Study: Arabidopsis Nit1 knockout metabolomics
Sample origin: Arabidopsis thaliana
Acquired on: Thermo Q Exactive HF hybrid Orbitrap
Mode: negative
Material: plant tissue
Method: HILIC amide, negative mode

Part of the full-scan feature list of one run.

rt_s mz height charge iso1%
220 61.579 7.2e5 - -
220 239.903 1.5e6 - -
220 257.894 1.2e6 - -
220 115.002 3.1e5 - -
221 450.199 2.0e6 - -
221 276.868 1.1e6 - -
221 263.892 9.4e5 - -
221 199.901 3.5e5 - -
222 188.903 7.1e5 - -
222 62.387 5.7e5 - -
222 61.590 3.7e5 - -
222 61.991 4.6e6 - -
223 212.075 3.2e5 - -
223 394.099 1.1e6 - -
223 364.843 6.3e5 - -
224 62.587 2.4e6 - -
224 103.919 2.1e6 - -
224 61.395 2.0e6 - -
224 282.902 1.3e6 - -
224 186.905 1.2e6 - -
224 239.903 1.1e6 - -
224 164.937 1.0e6 - -
224 213.916 1.7e6 - -
224 116.927 1.1e6 - -
224 416.084 9.8e5 - -
224 61.420 4.0e5 - -
225 182.045 3.1e6 - -
225 197.906 1.5e6 - -
225 115.920 1.1e6 - -
225 247.892 6.9e5 - -
225 449.114 3.5e5 - -
225 305.070 4.4e6 - -
225 241.911 4.1e6 - -
225 291.089 4.0e6 - -
225 265.896 3.5e6 - -
225 240.902 2.6e6 - -
225 252.088 1.9e6 - -
225 256.046 1.1e6 - -
225 149.912 9.5e5 - -
225 281.070 3.5e6 - -
225 192.033 2.3e6 - -
225 234.917 2.1e6 - -
225 295.086 2.0e6 - -
225 741.473 1.5e6 - -
225 297.138 1.5e6 - -
225 743.488 1.2e6 - -
225 200.020 7.9e5 - -
225 465.180 3.4e5 - -
225 138.019 3.0e5 - -
225 80.963 3.0e5 - -
226 236.005 3.2e6 - -
226 115.002 1.4e6 - -
226 450.162 1.1e6 - -
226 263.016 9.9e5 - -
226 439.096 8.8e5 - -
226 248.922 5.6e5 - -
226 343.042 3.8e5 - -
226 89.023 1.7e6 - -
226 216.876 7.7e5 - -
226 636.133 5.5e5 - -
226 249.849 3.4e5 - -
226 251.846 3.3e5 - -
226 221.874 3.0e5 - -
226 182.926 2.6e5 - -
227 100.932 1.8e6 - -
227 134.894 1.3e6 - -
227 222.830 1.0e6 - -
227 224.827 9.5e5 - -
227 105.018 3.3e5 - -
227 226.824 2.8e5 - -
227 214.880 2.3e6 - -
227 115.002 1.8e6 - -
227 422.131 4.7e5 1 22
227 136.891 4.4e5 - -
227 133.066 3.0e5 - -
228 129.018 8.8e5 - -
228 168.886 2.8e5 - -
229 142.998 7.5e5 - -
229 385.114 5.1e5 - -
229 344.099 8.6e5 1 21
229 191.958 6.9e5 - -
229 144.922 5.1e5 - -
229 101.023 4.0e5 - -
229 405.141 3.7e5 - -
230 493.175 4.5e6 1 24
230 197.807 4.2e6 1 2
230 431.192 3.6e6 1 25
230 100.003 2.1e6 - -
230 449.186 1.5e6 1 10
230 115.003 1.5e6 1 6
230 134.894 1.4e6 - -
230 236.951 7.6e5 - -
230 207.932 7.6e5 - -
230 252.925 7.1e5 - -
230 495.155 6.6e5 1 20
230 509.170 5.8e5 1 30
230 201.802 4.8e5 - -
230 299.008 3.4e5 - -
230 224.869 2.7e5 - -
231 100.932 1.8e6 - -
231 128.009 1.0e6 1 3
231 129.018 9.0e5 - -
231 147.065 7.2e5 - -
231 213.078 3.5e5 - -
231 134.894 9.8e5 - -
231 132.867 8.8e5 - -
232 91.002 1.7e6 - -
232 99.008 5.8e5 - -
232 115.920 4.2e5 - -
234 122.024 2.7e5 - -
234 100.003 1.7e6 - -
234 309.119 3.5e5 1 15
234 163.060 2.9e5 - -
235 89.023 3.5e6 - -
235 117.013 2.7e5 - -
236 195.810 3.4e6 1 3
236 72.992 3.2e6 1 3
236 377.109 1.4e6 1 15
236 132.867 1.1e6 - -
236 129.018 1.0e6 - -
236 129.038 9.3e5 - -
236 364.089 8.5e5 - -
236 421.164 8.4e5 1 24
236 464.178 7.4e5 1 28
236 397.147 5.3e5 - -
236 136.891 3.5e5 - -
236 128.931 2.7e5 - -
237 134.894 1.0e6 - -
237 277.861 9.3e5 1 3
237 153.868 5.0e5 - -
237 216.944 4.3e5 - -
237 155.865 3.6e5 - -
237 113.023 3.3e5 - -
237 281.855 2.7e5 - -
237 241.884 2.7e5 - -
237 73.028 3.7e6 1 4
238 99.008 2.4e6 - -
238 149.045 4.8e5 - -
239 73.028 3.7e6 1 4
239 91.002 1.7e6 - -
240 99.008 2.0e6 - -
240 147.065 1.3e6 - -
240 253.093 4.1e6 1 11
240 146.965 1.6e6 - -
240 240.036 5.7e5 - -
240 189.076 4.3e5 - -
240 243.064 3.5e5 - -
240 131.034 2.8e5 - -
240 367.080 2.8e5 - -
241 173.045 4.9e5 - -
241 213.017 3.7e5 - -
241 116.996 3.3e5 - -
242 226.108 3.2e6 - -
242 167.045 6.6e5 1 8
242 171.029 6.1e5 1 11
242 171.042 4.6e5 - -
242 175.060 4.2e5 - -
242 63.991 3.6e5 - -
242 148.061 3.0e5 - -
243 135.065 6.3e5 1 4
243 181.071 3.9e6 1 7
244 231.931 6.4e5 - -
244 255.822 4.6e5 - -
244 227.112 3.8e5 - -
244 61.978 5.1e5 - -
244 335.073 4.7e5 - -
244 257.819 4.2e5 - -
244 111.008 3.1e5 - -
245 100.932 1.5e6 - -
246 385.089 9.1e5 - -
246 350.037 6.4e5 - -
247 99.008 7.8e5 - -
248 347.099 2.5e6 1 16
248 322.093 2.1e6 1 16
248 122.975 2.0e6 - -
248 187.860 1.7e6 - -
248 404.120 1.3e6 1 18
248 100.932 1.3e6 - -
248 377.100 1.1e6 1 18
248 189.857 1.1e6 - -
248 337.070 5.1e5 1 15
248 186.113 3.9e5 - -
248 387.166 2.3e6 1 18
248 147.065 1.8e6 - -
248 142.998 1.1e6 - -
248 424.147 1.0e6 1 14
248 417.141 9.8e5 1 13
250 72.992 1.7e6 - -
250 103.002 1.2e6 - -
251 89.023 1.8e6 - -
251 133.050 1.0e6 - -
251 71.013 1.9e6 - -
251 132.867 1.4e6 - -
251 253.039 5.4e5 - -
251 448.146 3.5e5 1 28
251 581.188 3.4e5 1 25
251 397.127 3.1e5 - -
251 199.097 3.0e5 - -
251 644.184 2.9e5 - -
251 119.946 2.7e5 - -
252 85.028 2.1e6 - -
252 345.119 1.2e6 1 22
252 288.045 3.3e5 1 26
252 83.013 1.4e6 - -
252 263.059 2.6e5 - -
253 100.003 2.0e6 - -
253 189.076 4.0e5 - -
254 101.023 1.2e6 - -
254 140.985 6.1e5 - -
254 323.018 3.5e5 - -
254 253.940 3.1e5 - -
254 122.975 4.7e6 1 3
254 287.041 2.6e6 - -
254 292.031 1.5e6 - -
254 100.932 1.0e6 - -
254 160.841 8.3e5 - -
254 243.051 7.0e5 - -
254 211.028 4.1e5 - -
254 421.128 3.7e5 - -
254 164.835 3.3e5 - -
254 217.071 3.0e5 - -
254 309.046 2.7e5 - -
254 151.003 2.6e5 - -
255 115.002 1.6e6 - -
255 227.007 6.1e5 - -
255 226.937 4.5e5 - -
255 254.027 4.2e5 - -
255 281.070 3.7e5 - -
255 130.022 1.5e6 - -
255 172.998 3.5e5 - -
255 281.052 3.3e5 - -
255 353.088 2.7e5 - -
255 91.002 1.7e6 - -
255 177.040 1.6e6 - -
255 132.867 1.5e6 - -
255 256.020 1.5e6 - -
255 142.965 2.7e5 - -
256 255.019 4.4e6 - -
256 61.996 4.7e5 - -
257 83.013 3.0e6 - -
257 223.046 2.2e6 - -
257 100.003 2.0e6 - -
257 159.029 1.4e6 - -
257 134.864 1.2e6 - -
257 73.028 9.1e5 - -
257 87.007 8.8e5 - -
257 124.987 8.7e5 - -
257 136.862 4.8e5 - -
257 238.028 4.5e5 - -
257 377.053 3.9e5 - -
257 213.017 3.5e5 - -
257 146.017 3.2e5 - -
257 122.975 4.8e6 1 2
257 175.024 4.4e6 1 7
257 183.999 4.2e6 1 6
257 361.151 2.2e6 1 18
257 208.985 2.1e6 1 10
257 418.135 1.8e6 1 21
257 431.192 1.7e6 1 24
257 147.029 1.6e6 - -
257 248.023 1.1e6 1 8
257 228.051 1.1e6 - -
257 353.859 1.1e6 - -
257 140.009 1.0e6 - -
257 421.164 9.5e5 - -
257 162.838 8.3e5 - -
257 63.503 7.3e5 - -
257 287.005 6.2e5 - -
257 321.100 5.6e5 - -
257 315.003 4.6e5 - -
257 295.086 4.5e5 - -
257 325.078 4.2e5 - -
257 305.115 3.7e5 - -
257 63.505 3.7e5 - -
257 469.081 3.7e5 - -
257 88.987 3.6e5 - -
257 351.057 3.5e5 - -
257 553.178 3.3e5 - -
257 86.756 3.3e5 - -
257 317.114 3.3e5 - -
257 229.055 3.1e5 - -
257 447.188 3.0e5 - -
257 309.102 2.9e5 - -
257 390.037 2.8e5 - -
257 154.998 2.7e5 - -
257 182.969 2.6e5 - -
258 383.047 2.6e6 1 15
258 391.033 1.1e6 - -
258 315.885 9.5e5 - -
258 351.861 9.3e5 - -
258 317.881 5.8e5 - -
258 355.855 3.6e5 - -
258 199.805 2.9e5 - -
258 559.204 2.6e5 - -
258 437.159 2.6e5 - -
258 113.990 6.3e5 - -
258 272.078 3.1e5 - -
259 80.915 1.2e6 - -
259 192.022 7.7e5 - -
259 78.917 1.2e6 - -
259 67.018 3.3e5 - -
259 101.023 1.8e6 1 5
259 175.012 1.1e6 - -
259 339.093 8.7e5 - -
259 259.119 7.8e5 1 12
259 120.995 5.3e5 - -
259 127.003 5.1e5 - -
259 817.515 3.4e5 - -
259 467.111 3.4e5 - -
259 143.028 3.3e5 - -
259 313.024 3.2e5 - -
259 68.997 3.0e5 - -
259 317.114 2.9e5 - -
259 172.969 2.7e5 - -
259 86.032 2.6e5 - -
260 815.500 6.6e5 1 48
260 275.041 5.5e5 - -
260 133.066 2.9e5 - -
261 143.034 6.7e5 - -
261 176.817 6.0e5 - -
261 180.812 4.3e5 - -
261 204.791 3.7e5 - -
261 78.918 4.0e6 - -
261 290.955 4.9e5 - -
261 206.789 4.5e5 - -
261 67.736 3.8e5 - -
261 68.236 3.7e5 - -
261 421.050 3.6e5 - -
261 335.062 3.4e5 - -
261 241.758 3.1e5 - -
261 397.809 3.0e5 - -
261 377.101 3.0e5 - -
262 178.815 1.0e6 - -
262 224.763 7.1e5 - -
262 296.034 7.0e5 1 27
262 220.767 4.8e5 - -
262 233.808 3.7e5 - -
262 599.245 2.9e5 - -
262 222.764 9.1e5 - -
262 288.957 5.2e5 - -
262 272.937 3.9e5 - -
262 135.044 3.2e5 - -
262 423.049 2.9e5 - -
263 404.120 2.7e5 - -
264 71.013 3.6e6 - -
264 417.141 1.1e6 - -
264 295.103 3.0e5 - -
264 119.049 2.8e5 - -
264 547.146 2.7e5 1 22
264 345.119 1.7e6 1 16
264 448.146 3.2e5 - -
265 122.975 2.7e6 - -
265 132.867 1.3e6 - -
266 83.013 1.1e6 - -
266 89.023 1.0e6 - -
267 309.119 3.6e5 - -
267 521.203 7.2e5 1 33
267 567.209 2.6e5 - -
268 209.066 9.6e5 1 10
268 115.002 8.5e5 - -
268 100.932 6.9e5 - -
268 163.060 6.0e5 1 6
268 444.137 2.6e5 - -
270 89.023 1.0e6 - -
270 61.978 2.7e5 - -
270 122.975 1.6e6 - -
270 309.083 4.6e5 1 15
270 186.113 3.1e5 - -
270 344.099 2.9e5 - -
271 160.061 1.3e6 1 8
271 142.050 1.1e6 1 9
272 89.023 8.8e5 - -
273 280.083 2.7e5 1 11
273 71.013 1.2e6 - -
273 101.023 6.4e5 - -
273 162.939 4.5e5 - -
274 100.003 9.0e5 - -
274 146.965 7.9e5 - -
274 72.992 7.2e5 - -
274 133.050 6.8e5 - -
274 199.804 6.8e5 - -
276 197.807 1.4e6 - -
276 195.810 1.1e6 - -
276 392.193 3.1e5 1 21
276 301.106 2.6e5 - -
276 190.928 2.9e5 - -
276 146.938 2.7e5 - -
277 187.860 1.2e6 - -
277 214.880 8.6e5 - -
277 216.876 2.7e5 - -
277 241.899 2.6e5 - -
277 132.867 1.7e6 - -
277 323.098 9.4e5 1 13
277 189.857 7.6e5 - -
278 71.013 1.9e6 - -
278 147.065 1.2e6 - -
278 72.992 9.2e5 - -
278 160.841 8.2e5 - -
278 291.072 7.6e5 1 13
278 162.838 7.4e5 - -
